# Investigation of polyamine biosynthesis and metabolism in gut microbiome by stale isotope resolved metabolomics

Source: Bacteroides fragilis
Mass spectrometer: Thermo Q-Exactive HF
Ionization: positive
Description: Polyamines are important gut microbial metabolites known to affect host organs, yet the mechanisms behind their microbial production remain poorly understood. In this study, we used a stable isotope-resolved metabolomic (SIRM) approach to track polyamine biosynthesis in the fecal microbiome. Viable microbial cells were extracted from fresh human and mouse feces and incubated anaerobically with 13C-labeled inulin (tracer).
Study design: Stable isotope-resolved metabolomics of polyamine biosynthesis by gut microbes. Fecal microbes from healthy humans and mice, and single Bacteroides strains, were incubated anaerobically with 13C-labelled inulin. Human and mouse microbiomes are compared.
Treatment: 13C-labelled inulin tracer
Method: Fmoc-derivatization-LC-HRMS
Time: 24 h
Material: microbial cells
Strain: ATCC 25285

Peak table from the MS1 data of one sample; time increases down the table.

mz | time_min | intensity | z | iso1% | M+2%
312.134 | 5.97 | 1.3e6 | 1 | 22 | -
407.233 | 5.98 | 9.5e5 | 1 | 36 | 16
472.291 | 5.99 | 3.4e6 | 1 | 30 | 5
367.213 | 5.99 | 1.3e6 | 1 | 21 | -
290.269 | 6.00 | 2.1e6 | 1 | 18 | -
176.014 | 6.01 | 4.2e6 | 1 | 6 | -
186.541 | 6.01 | 1.7e6 | 2 | 15 | -
302.269 | 6.02 | 1.5e6 | 1 | 23 | 13
171.149 | 6.03 | 1.5e6 | - | - | -
198.049 | 6.03 | 1.3e6 | 2 | 18 | -
189.044 | 6.03 | 1.2e6 | - | - | -
82.538 | 6.04 | 2.8e6 | - | - | -
123.041 | 6.04 | 1.2e6 | - | - | -
631.262 | 6.05 | 7.8e5 | 1 | 52 | 34
422.244 | 6.08 | 9.3e5 | 1 | 29 | -
195.081 | 6.08 | 8.3e5 | - | - | -
110.020 | 6.08 | 8.1e5 | - | - | -
262.105 | 6.09 | 1.9e6 | 1 | 10 | -
272.089 | 6.09 | 1.6e6 | - | - | -
114.092 | 6.09 | 1.6e6 | - | - | -
395.233 | 6.09 | 1.1e6 | 1 | 30 | 16
244.095 | 6.09 | 1.1e6 | - | - | -
369.181 | 6.10 | 5.3e6 | 1 | 23 | -
84.960 | 6.11 | 2.3e6 | - | - | -
82.538 | 6.13 | 2.6e6 | - | - | -
118.087 | 6.17 | 1.6e6 | - | - | -
378.145 | 6.21 | 2.9e6 | 1 | 26 | 4
482.265 | 6.21 | 2.3e6 | 1 | 33 | -
295.144 | 6.22 | 3.1e6 | 1 | 22 | -
82.538 | 6.22 | 2.8e6 | - | - | -
130.159 | 6.23 | 1.6e6 | - | - | -
230.212 | 6.23 | 8.4e5 | - | - | -
159.065 | 6.26 | 2.2e6 | 1 | 8 | -
313.089 | 6.26 | 1.1e6 | 1 | 13 | -
114.092 | 6.27 | 1.5e6 | - | - | -
82.538 | 6.29 | 2.9e6 | - | - | -
336.165 | 6.29 | 1.6e6 | - | - | -
316.285 | 6.30 | 9.8e5 | - | - | -
309.087 | 6.32 | 1.5e6 | 1 | 19 | -
364.202 | 6.37 | 1.8e6 | 1 | 26 | -
113.964 | 6.38 | 1.5e6 | - | - | -
244.227 | 6.38 | 1.2e6 | 1 | 17 | -
102.034 | 6.42 | 5.3e6 | - | - | -
125.986 | 6.42 | 5.1e6 | - | - | -
82.538 | 6.42 | 3.4e6 | - | - | -
161.050 | 6.42 | 3.3e6 | 1 | 6 | -
430.249 | 6.42 | 3.3e6 | 1 | 29 | 4
167.013 | 6.42 | 2.7e6 | - | - | -
130.159 | 6.42 | 2.1e6 | 3 | 27 | -
97.992 | 6.42 | 2.0e6 | - | - | -
171.035 | 6.42 | 1.9e6 | - | - | -
102.510 | 6.42 | 1.5e6 | - | - | -
123.041 | 6.42 | 1.5e6 | - | - | -
81.521 | 6.42 | 1.4e6 | - | - | -
139.497 | 6.42 | 1.1e6 | - | - | -
190.979 | 6.42 | 1.1e6 | - | - | -
188.047 | 6.42 | 8.9e5 | - | - | -
231.971 | 6.42 | 8.6e5 | - | - | -
452.182 | 6.45 | 3.1e6 | 1 | 27 | 5
84.960 | 6.50 | 1.9e6 | - | - | -
143.997 | 6.50 | 1.8e6 | - | - | -
228.081 | 6.51 | 2.1e6 | 1 | 18 | 29
114.092 | 6.54 | 1.9e6 | - | - | -
245.081 | 6.55 | 4.8e6 | 1 | 16 | -
434.171 | 6.57 | 4.2e6 | 1 | 29 | 5
206.047 | 6.57 | 2.5e6 | 2 | 23 | -
420.171 | 6.57 | 1.1e6 | 1 | 28 | -
356.071 | 6.58 | 4.4e6 | 1 | 18 | 3
102.034 | 6.59 | 3.7e6 | - | - | -
118.087 | 6.59 | 1.8e6 | - | - | -
197.042 | 6.59 | 9.9e5 | 2 | 23 | -
194.539 | 6.61 | 1.5e6 | 2 | 20 | -
88.024 | 6.61 | 1.0e6 | - | - | -
130.065 | 6.63 | 1.9e6 | - | - | -
106.992 | 6.65 | 1.5e6 | - | - | -
244.227 | 6.66 | 1.8e6 | 1 | 19 | 16
241.097 | 6.66 | 1.2e6 | 1 | 20 | -
114.092 | 6.67 | 2.0e6 | - | - | -
172.076 | 6.71 | 3.5e6 | - | - | -
247.123 | 6.72 | 2.2e6 | - | - | -
113.964 | 6.72 | 1.7e6 | - | - | -
144.081 | 6.72 | 7.9e5 | 1 | 13 | -
130.065 | 6.73 | 3.5e6 | - | - | -
399.713 | 6.73 | 1.5e6 | - | - | -
118.984 | 6.73 | 1.0e6 | - | - | -
127.989 | 6.74 | 9.4e5 | - | - | -
272.064 | 6.75 | 3.5e6 | - | - | -
88.024 | 6.75 | 1.3e6 | - | - | -
193.531 | 6.76 | 1.1e6 | 2 | 27 | -
82.538 | 6.78 | 3.2e6 | - | - | -
205.039 | 6.79 | 1.4e6 | - | - | -
230.248 | 6.80 | 2.8e6 | 1 | 22 | -
354.055 | 6.80 | 8.5e5 | - | - | -
479.229 | 6.82 | 1.0e6 | 1 | 30 | -
82.538 | 6.83 | 2.7e6 | - | - | -
102.510 | 6.83 | 1.8e6 | - | - | -
331.081 | 6.84 | 1.7e6 | 1 | 22 | -
362.326 | 6.86 | 6.4e6 | 1 | 24 | 4
318.279 | 6.86 | 3.0e6 | 1 | 24 | -
88.024 | 6.86 | 1.5e6 | - | - | -
